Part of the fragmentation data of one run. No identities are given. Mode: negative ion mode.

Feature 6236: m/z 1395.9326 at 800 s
152.995:456 225.162:77 227.201:366 253.217:398 279.233:999 406.495:73 415.225:205 811.382:83

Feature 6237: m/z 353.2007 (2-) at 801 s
61.011:43 61.014:37 85.776:27 92.150:29 96.959:344 102.947:30 122.975:34 223.908:27 266.986:62 312.991:38 332.987:52 353.200:999

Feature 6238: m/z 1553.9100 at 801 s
152.995:127 191.076:110 279.233:999 302.240:357 325.859:92 458.190:101 888.991:126

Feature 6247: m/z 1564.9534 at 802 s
116.766:65 152.995:291 176.611:72 215.086:571 279.232:999 280.236:228 305.247:231 415.227:119 853.434:91 1496.952:174

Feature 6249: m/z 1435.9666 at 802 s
152.995:415 246.971:68 253.147:91 260.018:82 267.233:254 279.233:999 415.226:211 711.828:131 755.188:96 835.720:76

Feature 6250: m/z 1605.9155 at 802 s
149.181:74 152.995:262 184.098:76 238.054:76 279.233:999 415.227:110 711.955:94 771.610:84 1469.926:131

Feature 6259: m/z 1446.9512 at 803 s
152.995:338 253.218:101 279.233:999 280.237:144 415.225:115 709.577:68 709.704:86

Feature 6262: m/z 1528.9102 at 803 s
120.147:82 149.168:86 152.995:174 167.712:80 279.233:999 280.236:212 302.239:171 415.229:116 541.706:89 670.932:83 710.973:177

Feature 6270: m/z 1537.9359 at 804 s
116.035:18 128.653:18 152.995:180 163.243:16 194.657:17 222.633:16 254.943:45 279.233:999 415.225:86 710.263:33 853.439:113 1353.819:20 1469.938:101

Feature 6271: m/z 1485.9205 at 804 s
152.995:187 261.279:32 279.233:999 334.165:37 415.225:141 717.775:35 1485.913:41

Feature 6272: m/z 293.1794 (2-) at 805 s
61.011:8 61.014:5 92.994:9 96.959:526 178.992:6 192.115:11 193.159:47 229.028:21 242.987:15 244.984:9 249.186:16 252.990:19 272.998:16 293.179:999

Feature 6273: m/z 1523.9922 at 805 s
152.995:420 237.676:75 279.233:999 280.237:194 305.250:113 307.263:161 371.372:73 415.224:211 457.241:96 710.929:112 802.046:100 989.532:104

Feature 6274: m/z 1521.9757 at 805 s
119.027:65 136.052:65 152.995:395 211.728:67 267.616:68 279.233:999 280.236:100 281.248:85 286.935:75 302.237:233 305.248:280 338.408:77 415.223:117 710.940:99 879.453:120 1521.955:134

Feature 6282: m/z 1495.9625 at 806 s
152.995:263 214.951:14 254.945:52 279.233:999 281.249:33 303.233:20 305.248:196 305.284:16 310.972:22 415.225:127 591.211:30 643.897:12 853.441:77 873.812:15 879.464:72 1438.529:15 1495.960:101

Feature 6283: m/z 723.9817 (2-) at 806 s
152.995:129 279.233:999 280.236:139 281.244:11 283.266:29 303.232:13 407.843:11 415.225:67 470.296:13 705.972:18

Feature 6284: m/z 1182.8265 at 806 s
96.891:444 143.119:479 155.082:529 197.129:772 453.068:518 599.047:599 654.843:530 709.812:999 739.569:485 837.564:504

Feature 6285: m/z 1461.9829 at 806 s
152.995:422 207.070:74 240.250:75 265.218:81 279.233:999 293.249:173 302.189:210 375.231:115 415.225:244 814.594:87

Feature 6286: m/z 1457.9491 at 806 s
147.886:107 152.995:215 200.112:103 254.945:130 267.232:270 279.232:999 285.175:107 373.336:137 415.223:125 498.876:115 733.973:113 873.093:128

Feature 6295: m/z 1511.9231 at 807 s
106.451:141 107.126:114 119.950:154 122.672:138 142.996:116 152.995:221 217.041:529 279.233:999 319.186:147 415.225:235 523.952:129 836.755:137 851.340:133 1182.688:171

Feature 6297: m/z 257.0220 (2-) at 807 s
55.580:69 61.008:83 61.011:178 65.614:79 75.500:84 131.534:69 142.815:77 187.018:85 190.992:111 213.014:999 216.990:417 219.845:374 220.846:150 221.842:638 228.988:122 236.997:161 257.026:744

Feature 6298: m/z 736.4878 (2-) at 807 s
126.698:61 149.126:56 152.995:125 191.136:55 262.873:58 279.233:999 280.236:100 281.249:117 305.250:223 404.583:67 415.149:66 415.221:81 550.482:74 576.518:62

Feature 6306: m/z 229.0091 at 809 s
229.009:999

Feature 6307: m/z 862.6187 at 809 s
61.010:759 61.013:827 76.897:629 213.013:999

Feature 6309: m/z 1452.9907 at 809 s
152.995:479 153.997:79 182.858:82 182.875:83 279.234:999 280.236:764 281.243:300 282.249:105 415.220:109 416.229:109 417.233:109 429.161:86 709.090:124 901.500:87 1433.820:84

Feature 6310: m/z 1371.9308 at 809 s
152.995:998 227.201:698 253.218:999 279.233:447 281.249:264 362.934:254 407.409:317 1123.754:276

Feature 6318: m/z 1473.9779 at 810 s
152.995:403 254.945:13 255.232:17 279.233:999 280.236:124 281.248:174 282.252:23 303.233:60 305.250:82 415.225:218 417.239:22 433.236:66 439.224:16 443.407:14 695.466:20 697.482:20 709.256:18 719.462:15 721.479:24 855.443:15 857.460:12 993.216:13

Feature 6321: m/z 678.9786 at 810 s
61.013:84 91.074:41 166.992:999 302.183:88 314.986:165 333.169:44 349.999:46 645.669:56 678.979:113

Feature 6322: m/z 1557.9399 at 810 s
111.779:198 152.996:342 156.508:190 196.301:268 279.234:999 296.689:228 302.238:517 342.746:210 711.425:253

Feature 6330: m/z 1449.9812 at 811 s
152.995:371 279.233:999 280.235:24 281.248:189 415.225:194 417.240:25 433.236:68 695.466:46 697.484:56 709.461:11 709.591:13 833.477:10

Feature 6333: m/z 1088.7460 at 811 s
101.071:372 143.118:522 155.082:864 197.129:841 256.202:336 257.162:337 302.189:999 325.727:303 353.907:291 380.451:330 508.355:487 711.186:470 898.944:313 1019.683:351 1088.756:528

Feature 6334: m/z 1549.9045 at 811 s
120.208:239 186.621:245 279.233:835 297.571:250 302.190:999 304.893:628 344.450:273 352.500:356 360.920:396 439.007:285 623.149:459 643.447:271 1508.170:298

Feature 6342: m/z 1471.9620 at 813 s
152.995:218 214.951:20 254.944:49 279.233:999 281.249:237 310.970:18 391.057:11 415.225:132 573.208:14 591.218:26 684.627:11 709.842:12 853.440:138 855.453:119 1020.251:10 1209.737:22 1237.265:11 1471.963:427

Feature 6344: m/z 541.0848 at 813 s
61.015:72 195.023:112 213.014:726 257.003:59 403.782:38 469.155:42 497.095:999

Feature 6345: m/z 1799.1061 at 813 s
218.838:999 274.157:451 279.232:450 333.862:455 651.995:433 786.762:435 1799.099:715

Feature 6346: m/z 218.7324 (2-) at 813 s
57.239:180 58.954:161 81.614:170 94.903:161 128.276:172 132.990:236 141.756:164 142.992:188 154.992:209 170.987:490 178.992:607 198.981:999 199.000:747 216.979:167

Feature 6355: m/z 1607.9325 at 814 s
152.994:242 279.233:999 281.252:237 302.187:383 415.226:164 711.193:136 819.089:134 969.784:125 1116.973:132

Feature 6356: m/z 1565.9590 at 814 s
152.995:282 217.168:486 236.364:125 279.233:999 307.265:151 435.118:132 553.004:125

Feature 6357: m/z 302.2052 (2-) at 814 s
61.012:999 69.112:384 73.015:350 107.809:444 136.859:427 143.670:464 177.964:435 256.025:537 257.022:684 262.991:403 282.982:641

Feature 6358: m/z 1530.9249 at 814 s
152.995:315 176.240:122 279.233:999 280.236:203 281.248:296 370.001:133 415.229:145 453.276:133 500.076:121 825.080:133 1267.858:137

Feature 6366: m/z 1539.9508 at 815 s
109.168:22 122.010:19 139.054:27 143.659:22 152.995:251 163.593:22 168.455:23 224.182:22 254.946:50 279.233:999 279.267:49 281.248:247 359.264:21 415.225:120 853.437:71 855.455:63 1471.968:151

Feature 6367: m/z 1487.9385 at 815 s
152.995:190 246.256:32 279.233:999 281.250:233 305.985:30 347.174:35 415.226:141 1418.417:34

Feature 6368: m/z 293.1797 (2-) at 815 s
69.827:6 92.995:13 96.959:519 104.324:5 108.213:5 136.088:13 192.116:13 193.160:52 217.158:16 217.183:7 228.025:6 229.029:16 242.987:13 244.984:9 249.186:12 252.990:15 272.997:18 293.180:999

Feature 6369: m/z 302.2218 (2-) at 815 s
50.831:504 61.013:999 78.299:506 174.712:522 216.990:747 257.021:943 282.979:574

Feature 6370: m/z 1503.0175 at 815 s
125.226:104 152.995:724 279.234:999 280.237:344 302.243:249 305.248:147 307.266:244 308.271:115 415.224:230 625.346:111 632.882:131 674.056:108 680.055:129 710.540:176 846.028:119

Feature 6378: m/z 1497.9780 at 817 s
152.995:254 214.952:18 254.945:52 279.233:999 281.249:96 305.248:71 307.264:165 310.970:30 375.955:12 415.225:145 570.228:16 591.209:37 853.445:79 855.450:20 879.449:21 881.475:65 1497.975:99

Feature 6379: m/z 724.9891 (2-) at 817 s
128.788:13 139.252:13 152.995:138 157.566:12 279.233:999 280.236:160 281.249:388 282.252:41 283.263:14 302.194:41 415.224:56 697.924:12 714.246:14

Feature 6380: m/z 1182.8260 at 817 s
218.847:999 335.860:310 417.780:377 955.197:337 1164.844:320

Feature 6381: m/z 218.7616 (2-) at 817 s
61.013:442 68.357:179 76.428:194 83.884:191 132.989:281 154.992:192 170.987:473 178.992:545 190.992:236 198.982:948 198.999:999 239.905:225

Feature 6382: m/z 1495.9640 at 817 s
136.940:130 152.995:240 279.233:999 415.227:150 709.728:146 710.345:182

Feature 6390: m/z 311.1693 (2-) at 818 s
59.043:5 61.010:16 74.656:5 98.955:12 116.331:6 127.755:6 176.467:6 183.012:96 184.020:10 230.986:7 240.988:7 241.969:6 271.000:8 290.986:51 306.303:6 311.169:999

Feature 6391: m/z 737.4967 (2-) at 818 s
152.995:159 193.733:38 224.423:38 279.233:999 280.237:119 281.249:215 302.182:83 305.249:176 307.264:237 307.456:43 415.226:97 493.231:37 710.946:54 852.164:43

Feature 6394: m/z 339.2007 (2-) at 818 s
53.033:11 60.750:19 113.982:9 180.121:12 183.012:78 216.644:37 216.669:22 259.000:11 259.337:15 278.986:31 290.985:21 298.994:22 307.802:13 318.983:31 339.200:999 354.093:11

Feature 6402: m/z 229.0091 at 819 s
229.009:999

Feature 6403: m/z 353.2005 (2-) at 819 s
61.011:46 61.380:23 77.031:27 79.956:30 96.959:391 119.357:26 137.728:24 181.036:24 190.898:23 266.986:48 292.983:27 302.179:25 312.989:46 353.200:999

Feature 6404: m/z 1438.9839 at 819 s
115.922:112 152.996:527 223.815:106 267.234:366 279.234:999 280.238:195 281.249:262 415.916:124 612.672:134 710.815:260 1109.166:126

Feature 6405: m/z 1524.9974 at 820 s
152.995:273 171.700:125 173.420:113 193.069:119 206.073:122 217.956:424 275.946:119 279.233:999 280.238:313 305.250:253 307.266:226 333.461:130 349.355:129 733.628:135

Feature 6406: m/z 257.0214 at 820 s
54.959:71 149.062:77 154.167:71 210.950:79 213.014:999 216.989:292 217.925:123 217.950:154 219.845:359 220.845:316 221.842:951 228.990:163 231.024:92 236.996:129 244.243:95 257.021:570

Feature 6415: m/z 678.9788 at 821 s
61.012:129 163.044:50 166.992:999 247.894:50 281.755:45 302.243:121 314.985:145 364.966:55 678.983:110

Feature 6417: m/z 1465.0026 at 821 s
152.995:490 192.957:76 205.850:85 279.233:999 280.237:294 295.265:134 415.224:138 499.981:85 540.443:84 546.350:94

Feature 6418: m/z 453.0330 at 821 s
67.914:75 143.010:206 213.014:500 288.991:85 302.234:82 311.302:76 453.036:999

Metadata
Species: Mus musculus
Mass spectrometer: Thermo Q Exactive HF-X Orbitrap
Sample: genotype: p53 K316P mutant; extract: water/methanol/MTBE liquid-liquid partition; material: liver; method: reversed phase C18 lipidomics, positive/negative switching; strain: C57BL/6J; experimental factor(s): p53 K316P m/m
Data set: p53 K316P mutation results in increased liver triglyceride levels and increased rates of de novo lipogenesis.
